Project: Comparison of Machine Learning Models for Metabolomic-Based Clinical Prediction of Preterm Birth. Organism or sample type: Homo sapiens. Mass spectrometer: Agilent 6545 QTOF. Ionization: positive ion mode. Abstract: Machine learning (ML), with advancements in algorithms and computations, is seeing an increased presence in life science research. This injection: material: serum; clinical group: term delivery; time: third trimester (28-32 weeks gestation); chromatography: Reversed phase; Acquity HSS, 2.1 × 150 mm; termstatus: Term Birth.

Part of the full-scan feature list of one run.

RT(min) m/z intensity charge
1.04 198.074 1.9e3 -
1.04 172.096 1.8e3 -
1.04 219.083 1.6e3 -
1.04 128.070 1.5e3 -
1.04 228.124 1.1e3 -
1.04 202.082 1.1e3 -
1.04 205.048 1.0e3 -
1.04 204.050 1.0e3 -
1.04 227.102 8.7e2 -
1.04 234.097 8.7e2 -
1.04 211.069 8.2e2 -
1.04 168.064 7.7e2 -
1.05 220.117 3.8e3 1
1.05 231.083 2.5e3 -
1.05 127.047 1.4e3 -
1.05 134.081 9.8e2 -
1.05 242.138 8.7e2 -
1.05 192.086 4.0e3 -
1.05 190.107 2.2e3 -
1.05 229.118 1.9e3 -
1.05 126.055 1.9e3 -
1.05 216.097 1.9e3 -
1.06 162.076 9.4e2 -
1.06 222.096 7.8e2 -
1.06 187.058 3.6e3 -
1.06 140.031 1.4e3 -
1.06 131.053 1.2e3 -
1.06 170.041 9.4e2 -
1.06 104.070 8.6e2 -
1.06 176.092 7.8e2 -
1.07 188.128 1.8e3 -
1.07 96.044 1.4e3 -
1.08 184.058 1.1e3 -
1.08 137.046 2.4e3 -
1.09 152.031 1.8e3 -
1.10 158.043 7.7e2 -
1.13 98.984 1.3e3 -
1.13 100.075 1.0e3 -
1.13 226.933 8.5e2 -
1.14 223.048 1.7e3 -
1.14 133.926 9.5e2 -
1.14 270.107 7.5e2 -
1.14 131.929 3.2e3 -
1.14 224.936 1.2e3 -
1.15 112.530 3.5e3 -
1.15 238.013 2.4e3 1
1.15 209.059 2.3e3 -
1.15 172.956 1.6e3 -
1.15 182.951 1.5e3 -
1.15 81.009 1.4e3 -
1.15 104.039 1.1e3 -
1.15 166.977 9.5e2 -
1.15 176.549 8.2e2 -
1.16 103.022 3.1e3 -
1.16 188.000 1.8e3 -
1.16 131.001 2.9e3 -
1.16 156.036 1.4e3 -
1.16 94.017 8.9e2 -
1.17 66.004 2.4e3 -
1.17 313.079 2.0e3 -
1.17 193.997 1.2e3 -
1.17 94.504 1.6e3 -
1.18 157.083 2.9e3 -
1.18 112.990 1.4e3 -
1.18 85.498 8.9e2 -
1.19 269.053 3.1e3 -
1.19 191.971 1.0e3 -
1.20 215.069 3.1e3 -
1.20 72.937 2.6e3 -
1.20 132.987 1.9e3 -
1.20 86.517 2.0e3 -
1.20 132.003 1.8e3 -
1.20 128.951 1.2e3 -
1.20 147.030 9.5e2 -
1.20 90.507 8.5e2 -
1.21 89.507 4.0e3 -
1.21 192.979 3.0e3 -
1.21 158.962 1.9e3 -
1.21 137.019 1.3e3 -
1.21 136.048 1.3e3 -
1.22 249.094 9.7e2 -
1.22 111.020 8.8e2 -
1.22 149.046 7.5e2 -
1.22 156.063 2.9e3 -
1.22 235.996 1.3e3 -
1.22 162.049 8.1e2 -
1.23 219.083 3.4e3 -
1.23 299.029 1.5e3 -
1.23 140.031 1.2e3 -
1.23 303.030 1.2e3 -
1.23 167.089 9.8e2 -
1.23 208.069 8.7e2 -
1.23 223.130 8.0e2 -
1.23 217.126 7.7e2 -
1.24 146.090 5.4e3 -
1.24 230.064 3.1e3 -
1.24 216.096 2.9e3 -
1.24 148.096 2.5e3 -
1.24 152.031 2.4e3 -
1.24 247.078 2.4e3 -
1.24 110.059 2.2e3 -
1.24 205.067 2.2e3 -
1.24 240.083 1.8e3 -
1.24 84.044 1.3e3 -
1.24 149.011 9.8e2 -
1.24 254.123 9.7e2 -
1.24 188.060 9.3e2 -
1.24 222.130 8.8e2 -
1.24 211.108 8.4e2 -
1.24 94.040 7.8e2 -
1.24 209.057 7.6e2 -
1.24 293.169 7.6e2 -
1.24 199.108 4.8e3 -
1.24 96.044 3.6e3 -
1.24 299.195 3.4e3 1
1.24 228.122 3.2e3 -
1.24 388.228 2.6e3 -
1.24 104.052 2.5e3 -
1.24 302.120 2.4e3 -
1.24 147.076 2.3e3 -
1.24 234.097 2.1e3 -
1.24 156.101 2.1e3 -
1.24 116.106 2.1e3 -
1.24 214.107 1.9e3 -
1.24 216.123 1.9e3 -
1.24 236.998 1.8e3 -
1.24 210.111 1.8e3 -
1.24 174.159 1.8e3 -
1.24 152.069 1.8e3 -
1.24 246.098 1.7e3 -
1.24 174.149 1.7e3 -
1.24 113.034 1.7e3 -
1.24 184.106 1.7e3 -
1.24 227.102 1.6e3 -
1.24 102.055 1.5e3 -
1.24 102.127 1.5e3 -
1.24 267.057 1.4e3 -
1.24 312.110 1.4e3 -
1.24 160.106 1.3e3 -
1.24 191.020 1.3e3 -
1.24 206.102 1.2e3 -
1.24 337.145 1.2e3 -
1.24 139.074 1.2e3 -
1.24 269.185 1.2e3 -
1.24 170.117 1.1e3 -
1.24 146.117 1.1e3 -
1.24 143.117 1.1e3 -
1.24 224.089 1.1e3 -
1.24 174.077 1.0e3 -
1.24 206.138 1.0e3 -
1.24 132.065 1.0e3 -
1.24 252.987 9.7e2 -
1.24 201.122 9.2e2 -
1.24 293.242 9.1e2 -
1.24 278.644 8.7e2 -
1.24 103.994 8.4e2 -
1.24 269.112 8.0e2 -
1.24 281.184 7.8e2 -
1.25 188.128 5.5e3 -
1.25 190.107 5.1e3 1
1.25 153.040 4.9e3 -
1.25 95.049 4.9e3 -
1.25 166.084 4.6e3 -
1.25 232.118 4.0e3 -
1.25 260.112 3.9e3 -
1.25 188.091 3.8e3 -
1.25 186.115 3.6e3 -
1.25 287.649 3.5e3 2
1.25 174.122 3.4e3 -
1.25 318.118 3.4e3 1
1.25 144.112 3.1e3 -
1.25 242.138 2.9e3 -
1.25 159.063 2.9e3 1
1.25 176.091 2.9e3 -
1.25 344.132 2.8e3 1
1.25 158.117 2.8e3 -
1.25 128.070 2.8e3 -
1.25 184.058 2.3e3 -
1.25 138.090 2.2e3 -
1.25 204.063 2.0e3 -
1.25 204.123 2.0e3 -
1.25 268.138 2.0e3 -
1.25 89.070 1.8e3 -
1.25 231.046 1.7e3 -
1.25 114.054 1.7e3 -
1.25 154.085 1.7e3 -
1.25 172.096 1.7e3 -
1.25 259.128 1.7e3 -
1.25 203.138 1.7e3 -
1.25 323.169 1.6e3 -
1.25 190.053 1.6e3 -
1.25 158.091 1.5e3 -
1.25 208.153 1.4e3 -
1.25 175.111 1.4e3 -
1.25 100.075 1.4e3 -
1.25 126.053 1.4e3 -
1.25 254.101 1.4e3 -
1.25 214.142 1.4e3 -
1.25 308.132 1.3e3 -
1.25 305.083 1.3e3 -
